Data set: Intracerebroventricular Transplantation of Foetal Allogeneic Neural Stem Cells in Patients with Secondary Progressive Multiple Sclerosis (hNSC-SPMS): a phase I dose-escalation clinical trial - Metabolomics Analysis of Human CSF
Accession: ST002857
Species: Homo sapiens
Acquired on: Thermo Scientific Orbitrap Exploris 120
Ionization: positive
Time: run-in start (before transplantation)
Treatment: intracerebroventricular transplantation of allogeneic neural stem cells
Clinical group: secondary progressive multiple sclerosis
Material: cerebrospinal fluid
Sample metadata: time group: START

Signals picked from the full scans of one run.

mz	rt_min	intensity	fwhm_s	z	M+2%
763.979	1.88	1.2e5	1	-	-
221.078	1.88	1.1e5	1	-	-
767.315	1.88	1.1e5	3	-	-
116.015	1.88	1.0e5	9	-	-
112.520	1.88	9.2e4	4	-	-
100.014	1.88	7.7e4	3	-	-
668.178	1.88	6.7e4	14	-	-
118.086	1.89	6.7e5	15	-	-
236.126	1.89	2.4e5	1	-	-
192.976	1.89	2.4e5	7	-	-
93.504	1.89	2.2e5	9	-	-
103.508	1.89	1.9e5	6	-	-
170.096	1.89	1.8e5	18	-	-
214.144	1.89	1.3e5	2	-	-
301.126	1.89	1.3e5	1	-	-
104.507	1.89	1.1e5	8	-	-
199.096	1.89	9.4e4	4	-	-
169.086	1.89	9.4e4	4	-	-
862.978	1.89	8.7e4	3	-	-
130.050	1.89	6.9e4	7	-	-
184.485	1.89	6.8e4	3	-	-
178.991	1.89	6.5e4	12	-	-
213.076	1.89	6.2e4	17	-	-
610.184	1.89	5.1e4	3	-	-
369.352	1.89	5.0e4	9	-	-
212.126	1.89	6.8e5	1	-	-
217.191	1.89	4.9e5	2	-	-
119.086	1.89	4.1e5	9	-	-
287.146	1.89	4.0e5	1	-	-
210.089	1.89	3.9e5	2	-	-
272.058	1.89	3.5e5	1	-	-
154.556	1.89	3.3e5	1	-	-
137.096	1.89	1.8e5	1	-	-
89.008	1.89	1.7e5	14	-	-
195.113	1.89	1.6e5	1	-	-
859.350	1.89	1.2e5	2	-	-
111.969	1.89	1.1e5	9	-	-
906.732	1.89	1.1e5	2	-	-
95.502	1.89	9.4e4	5	-	-
862.852	1.89	9.1e4	5	-	-
